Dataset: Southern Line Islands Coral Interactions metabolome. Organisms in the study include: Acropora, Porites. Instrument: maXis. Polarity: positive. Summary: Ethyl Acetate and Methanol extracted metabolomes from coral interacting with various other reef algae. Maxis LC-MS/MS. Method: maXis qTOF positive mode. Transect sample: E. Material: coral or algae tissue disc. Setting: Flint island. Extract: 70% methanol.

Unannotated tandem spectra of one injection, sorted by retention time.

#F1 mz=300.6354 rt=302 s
mz,intensity
253.140,100
210.105,86
171.066,80
156.107,70
213.102,70
95.087,69
226.215,69
148.055,66
205.081,66
228.120,66
241.139,66
235.123,60
213.082,59
222.934,59
233.904,59
248.024,59
252.119,58
257.258,58
146.109,56
265.090,56
183.102,55
255.137,54

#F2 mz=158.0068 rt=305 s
mz,intensity
142.980,100
115.971,69
124.970,57
138.955,42
143.080,40
128.059,39
122.050,35
134.940,30
122.931,25
117.934,24
144.990,21
60.952,5

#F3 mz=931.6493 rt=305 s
mz,intensity
466.317,100
430.295,90
467.317,39
430.334,35
412.284,32
448.314,21
243.115,17
413.280,17
764.867,17
903.831,17
820.548,16
431.299,15
432.302,15
734.116,15
369.754,14
798.014,14
468.316,14
339.257,14
730.422,13
806.747,13
432.761,12
449.303,12

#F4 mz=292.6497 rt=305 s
mz,intensity
253.140,100
213.133,47
189.055,42
235.190,42
146.049,38
122.092,37
111.088,34
222.135,34
235.098,34
239.184,34
269.937,34
244.131,32
206.151,31
137.094,30
149.134,30
260.910,30
144.995,30
179.111,30
244.769,30
128.037,28
160.132,28
224.124,27

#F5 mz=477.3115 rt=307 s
mz,intensity
226.170,100
124.081,98
398.883,94
430.193,87
266.183,85
167.098,82
297.753,77
424.761,77
211.093,74
249.106,74
275.164,73
413.285,73
261.125,71
433.995,69
458.163,69
288.924,68
324.164,66
424.266,65
250.179,63
367.125,63
412.287,60
175.106,58

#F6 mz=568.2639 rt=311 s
mz,intensity
249.188,100
277.179,69
526.245,60
504.256,48
278.182,47
364.220,44
562.656,42
351.209,39
509.772,39
119.087,38
135.009,37
177.095,37
442.152,37
490.306,37
235.168,36
488.334,35
412.129,34
111.073,33
137.061,33
184.075,33
534.801,33
566.344,33

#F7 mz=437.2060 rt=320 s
mz,intensity
139.028,100
255.117,93
282.155,91
306.948,89
399.818,89
223.088,82
433.328,82
137.094,75
360.195,73
209.151,71
343.851,71
233.079,69
280.019,69
288.901,69
329.172,69
357.007,69
120.086,67
309.166,67
201.093,65
219.090,65
295.111,65
301.847,65

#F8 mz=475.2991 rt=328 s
mz,intensity
250.180,100
382.017,58
403.404,56
165.090,50
363.220,48
264.870,46
309.033,46
429.289,45
243.134,44
311.182,44
136.073,43
325.905,40
247.958,39
135.051,38
251.115,38
449.831,38
251.181,37
267.158,37
446.263,37
432.297,35
430.287,34
401.196,33

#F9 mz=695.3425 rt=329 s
mz,intensity
437.197,100
336.193,72
335.091,67
385.803,66
471.833,64
484.787,64
610.724,64
654.102,63
451.251,61
481.528,61
434.149,60
145.914,57
297.860,57
579.291,57
250.185,54
155.052,51
425.316,51
610.768,51
634.812,51
235.068,49
468.816,49
453.164,48

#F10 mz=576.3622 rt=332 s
mz,intensity
558.326,100
530.339,78
396.943,61
202.063,48
483.255,42
515.288,41
420.899,40
535.295,40
127.037,39
392.865,39
393.437,39
405.995,39
416.684,39
102.092,38
531.310,38
354.166,37
432.265,37
522.033,37
343.203,36
450.841,36
487.350,36
185.076,35

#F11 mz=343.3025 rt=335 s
mz,intensity
240.231,100
241.235,35
201.915,27
174.953,20
183.171,18
243.211,18
300.145,18
150.091,18
327.153,17
123.075,17
217.092,17
257.127,17
255.922,16
208.964,16
219.087,16
242.923,16
226.979,16
116.989,15
289.893,15
254.888,14
110.070,14
147.975,14

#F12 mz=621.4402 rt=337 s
mz,intensity
438.189,100
437.188,64
435.236,55
311.146,51
278.187,50
429.191,49
498.315,49
510.878,48
588.288,48
603.235,48
328.857,47
177.991,43
550.214,43
573.208,41
390.312,40
482.340,40
589.302,40
238.160,38
556.877,38
494.878,37
468.932,35
336.955,34

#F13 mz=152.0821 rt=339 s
mz,intensity
105.031,100
96.029,86
129.063,54
99.949,53
117.058,50
131.061,45
113.007,44
87.023,43
133.014,43
111.052,42
119.056,40
122.050,40
139.980,38
92.899,37
124.006,37
116.931,36
138.086,36
136.061,35
147.020,35
134.937,33
138.018,32
126.087,18

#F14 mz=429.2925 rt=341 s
mz,intensity
384.882,100
241.124,95
308.859,93
302.882,89
228.114,87
140.140,84
111.082,82
229.068,80
313.158,80
370.930,80
119.083,78
260.920,78
276.027,78
312.307,76
410.454,76
281.153,75
357.880,73
387.240,73
220.877,71
228.890,71
221.164,67
133.065,65

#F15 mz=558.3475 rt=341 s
mz,intensity
558.339,100
479.909,44
305.169,34
318.919,32
490.854,31
415.246,27
440.806,27
97.065,26
104.109,26
513.911,25
357.158,25
184.065,23
530.323,23
288.932,22
372.915,22
423.336,22
322.122,22
336.186,22
445.389,21
242.037,20
371.157,20
477.245,20

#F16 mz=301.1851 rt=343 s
mz,intensity
123.119,100
217.115,54
219.152,50
222.925,50
225.153,50
190.111,49
260.917,49
134.944,48
195.013,46
260.059,46
247.918,44
193.080,41
223.092,41
249.078,41
283.216,41
213.928,39
247.958,39
283.185,39
97.042,38
123.084,38
184.835,38
254.276,38

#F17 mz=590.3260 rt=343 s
mz,intensity
405.304,100
503.280,90
331.262,50
416.151,35
280.133,34
588.351,34
173.026,33
332.274,32
401.435,31
180.143,30
277.219,30
461.809,30
503.353,29
400.861,28
586.368,28
260.051,28
293.056,28
527.812,28
330.122,27
387.294,27
423.309,27
499.569,27

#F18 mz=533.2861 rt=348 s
mz,intensity
461.374,100
164.924,94
245.130,87
307.234,81
290.897,79
312.887,79
155.109,75
195.135,75
439.445,75
324.993,73
211.108,71
364.275,71
197.075,69
295.221,69
325.058,69
502.800,69
267.123,67
298.100,67
438.969,67
443.753,65
293.138,63
310.912,63

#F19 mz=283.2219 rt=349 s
mz,intensity
253.908,100
219.181,92
127.088,83
199.123,81
221.922,79
242.132,79
109.101,71
216.960,71
237.991,71
147.092,70
204.091,70
209.033,70
234.144,67
265.003,67
111.088,63
263.091,63
151.149,62
159.118,62
113.056,60
167.985,59
270.919,56
145.965,52

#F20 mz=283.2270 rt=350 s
mz,intensity
173.116,100
219.064,95
130.977,93
147.119,91
225.922,90
243.920,90
149.093,88
171.092,85
237.129,85
268.279,83
241.065,79
121.901,78
259.084,78
153.024,76
195.071,76
198.116,76
224.136,74
123.115,72
167.004,72
201.079,72
230.157,72
110.066,71

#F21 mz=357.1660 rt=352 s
mz,intensity
156.036,100
276.126,71
293.058,63
228.057,61
194.100,57
191.035,52
219.054,48
147.029,46
275.117,45
195.099,43
135.119,43
127.117,38
239.095,37
237.059,31
182.030,30
201.130,30
307.918,29
189.009,28
186.101,28
261.025,27
312.055,27
149.141,27

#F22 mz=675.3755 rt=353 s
mz,intensity
351.253,100
159.116,91
278.214,85
259.200,82
257.192,75
277.216,73
260.208,69
133.100,62
173.137,60
279.167,56
151.109,55
161.131,55
241.192,55
148.159,52
164.069,51
437.205,50
215.188,49
229.200,49
119.087,48
157.101,48
495.310,48
106.069,47

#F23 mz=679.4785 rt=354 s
mz,intensity
261.217,100
243.209,96
519.924,83
336.138,74
200.143,67
489.496,67
176.140,63
400.825,63
319.213,61
159.118,60
133.984,56
437.215,56
573.075,56
203.145,55
261.039,55
391.303,54
260.833,53
439.194,51
289.148,50
352.871,50
437.394,50
677.933,50

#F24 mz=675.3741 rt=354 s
mz,intensity
437.196,100
259.209,64
675.373,61
215.184,47
97.029,44
174.138,41
197.132,41
175.123,40
208.070,40
175.146,39
233.186,39
479.786,39
145.052,39
239.184,39
161.143,38
242.207,38
277.205,37
437.240,37
161.125,36
261.215,36
352.256,36
568.691,36

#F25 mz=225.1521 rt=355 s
mz,intensity
156.978,100
131.086,41
174.070,40
122.969,37
167.036,36
120.951,33
213.916,33
140.055,32
147.078,32
95.083,31
200.115,31
166.957,30
174.990,29
101.953,27
134.942,26
184.970,26
140.912,24
177.962,24
122.945,23
179.092,23
136.075,22
199.010,7

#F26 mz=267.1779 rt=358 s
mz,intensity
98.985,100
99.006,20
93.068,18
235.917,18
175.040,17
156.978,16
114.035,16
232.927,16
199.027,15
188.050,15
123.123,13
166.086,13
154.928,12
237.098,12
201.085,12
153.051,11
176.077,11
179.143,11
248.874,11
138.960,11
171.058,11
122.061,10

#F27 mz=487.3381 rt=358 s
mz,intensity
285.175,100
224.166,96
250.119,96
270.919,96
355.677,94
430.817,94
111.081,90
215.021,90
229.119,88
313.919,88
349.205,88
289.178,87
316.152,87
294.131,83
214.006,81
302.072,79
257.038,75
315.812,75
189.940,71
275.165,71
371.172,71
372.845,71

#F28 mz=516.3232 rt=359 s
mz,intensity
184.074,100
131.090,21
138.095,19
335.157,17
196.848,17
121.097,16
155.089,16
275.088,16
264.128,16
380.870,16
185.073,15
343.206,15
186.076,15
456.283,14
140.145,14
240.003,14
294.943,13
171.118,13
218.822,13
243.209,13
261.219,13
243.059,12

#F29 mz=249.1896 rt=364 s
mz,intensity
135.050,100
110.985,45
107.084,43
119.085,43
111.979,39
105.069,38
167.109,38
172.948,33
136.928,32
174.036,32
91.053,30
135.076,29
160.986,29
141.039,27
201.059,26
136.091,25
241.127,25
162.122,23
112.918,18
133.062,17
174.877,7

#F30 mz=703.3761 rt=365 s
mz,intensity
437.193,100
438.194,25
700.363,15
699.356,11
438.269,9
437.128,7
437.268,6
616.764,6
701.361,5
533.757,5
195.091,5
139.080,5
524.564,5
195.066,5
393.749,4
542.924,4
268.219,4
482.026,4
366.105,4
454.186,4
487.424,4
163.119,4
